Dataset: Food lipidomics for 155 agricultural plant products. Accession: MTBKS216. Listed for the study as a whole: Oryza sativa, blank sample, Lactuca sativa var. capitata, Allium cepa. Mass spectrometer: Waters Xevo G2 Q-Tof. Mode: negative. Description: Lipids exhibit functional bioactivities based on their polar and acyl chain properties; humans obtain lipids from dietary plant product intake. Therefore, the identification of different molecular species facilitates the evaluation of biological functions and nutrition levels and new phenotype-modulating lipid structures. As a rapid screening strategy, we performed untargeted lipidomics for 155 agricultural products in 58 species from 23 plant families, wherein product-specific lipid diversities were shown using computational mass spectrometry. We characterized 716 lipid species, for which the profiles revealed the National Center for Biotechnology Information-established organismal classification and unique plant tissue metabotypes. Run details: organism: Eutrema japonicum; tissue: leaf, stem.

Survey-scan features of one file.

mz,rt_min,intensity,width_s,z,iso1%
255.821,2.89,1.9e2,1,-,-
243.900,2.89,2.0e2,3,-,-
109.041,2.90,6.1e2,3,-,-
356.157,2.90,5.6e2,2,-,-
759.489,2.90,5.3e2,2,-,-
299.200,2.90,4.2e2,4,-,-
374.132,2.90,3.8e2,2,-,-
594.397,2.90,2.2e2,2,-,-
142.884,2.90,2.4e2,3,-,-
357.166,2.90,2.3e2,3,-,-
148.055,2.90,1.5e2,2,-,-
384.167,2.91,2.3e2,2,-,-
324.715,2.91,2.1e2,2,-,-
142.046,2.91,1.5e2,2,-,-
808.513,2.92,4.4e2,2,-,-
225.798,2.92,2.0e2,4,-,-
160.843,2.92,1.8e2,3,-,-
841.543,2.92,2.7e2,3,-,-
257.817,2.93,3.6e2,1,-,-
144.878,2.93,3.3e2,4,-,-
320.719,2.93,2.6e2,4,-,-
760.467,2.93,2.3e2,2,-,-
134.034,2.93,2.0e2,4,-,-
195.808,2.93,6.8e2,2,-,-
789.525,2.93,2.7e2,2,-,-
836.533,2.94,5.4e2,4,-,-
101.933,2.94,3.9e2,4,-,-
774.494,2.94,5.7e2,3,-,-
840.544,2.94,4.6e2,6,-,-
121.037,2.94,2.4e2,2,-,-
827.492,2.94,2.2e2,2,-,-
255.239,2.95,3.8e2,1,-,-
148.049,2.95,2.5e2,1,-,-
856.529,2.95,6.3e2,2,-,-
805.504,2.95,3.7e2,3,-,-
847.496,2.95,1.9e2,3,-,-
841.500,2.95,6.9e2,3,-,-
197.803,2.95,6.5e2,2,-,-
868.496,2.95,2.0e2,4,-,-
853.520,2.95,1.7e2,2,-,-
195.811,2.96,6.6e2,4,-,-
851.533,2.96,5.7e2,3,-,-
825.487,2.96,4.5e2,3,-,-
199.806,2.96,3.2e2,2,-,-
324.711,2.96,2.0e2,3,-,-
101.931,2.96,1.8e2,2,-,-
851.515,2.96,6.1e2,2,-,-
809.455,2.96,3.4e2,2,-,-
261.896,2.96,2.0e2,2,-,-
107.021,2.96,1.9e2,2,-,-
852.513,2.97,6.0e2,4,-,-
255.823,2.97,5.2e2,4,-,-
838.531,2.97,2.8e2,2,-,-
769.488,2.97,1.8e2,2,-,-
199.805,2.98,4.7e2,2,-,-
195.809,2.98,4.0e2,2,-,-
142.878,2.98,1.9e2,3,-,-
752.481,2.98,1.6e2,2,-,-
903.475,2.98,2.5e2,2,-,-
410.178,2.98,1.5e2,3,-,-
257.820,2.98,3.4e2,2,-,-
144.923,2.98,1.8e2,3,-,-
124.051,2.98,1.8e2,2,-,-
201.801,2.99,1.7e2,3,-,-
195.814,3.00,6.3e2,3,-,-
121.041,3.00,3.2e2,3,-,-
800.524,3.00,1.8e2,2,-,-
605.408,3.01,2.4e2,3,-,-
101.932,3.01,2.3e2,2,-,-
857.526,3.01,3.5e2,2,-,-
671.477,3.01,1.5e2,1,-,-
221.841,3.01,6.1e2,3,-,-
695.457,3.01,2.9e2,2,-,-
261.891,3.01,2.5e2,3,-,-
752.493,3.02,2.1e2,3,-,-
693.460,3.02,1.9e2,3,-,-
142.882,3.03,2.8e2,3,-,-
858.535,3.03,1.8e2,3,-,-
146.967,3.03,2.3e2,2,-,-
760.484,3.03,1.9e2,2,-,-
160.839,3.04,1.8e2,3,-,-
870.531,3.04,1.6e2,3,-,-
322.722,3.04,5.4e2,3,-,-
257.820,3.05,2.3e2,2,-,-
123.056,3.05,2.0e2,2,-,-
159.977,3.06,3.8e2,4,-,-
870.552,3.06,1.6e2,4,-,-
219.951,3.06,1.5e2,2,-,-
430.629,3.06,1.8e2,2,-,-
793.503,3.07,2.7e2,2,-,-
695.461,3.07,2.1e2,2,-,-
177.905,3.07,2.0e2,5,-,-
200.857,3.07,4.8e2,2,-,-
148.050,3.07,1.9e2,2,-,-
809.525,3.08,2.4e2,2,-,-
144.919,3.08,1.8e2,2,-,-
116.930,3.08,1.6e2,3,-,-
255.822,3.09,3.8e2,2,-,-
320.717,3.10,3.1e2,3,-,-
101.934,3.10,2.8e2,2,-,-
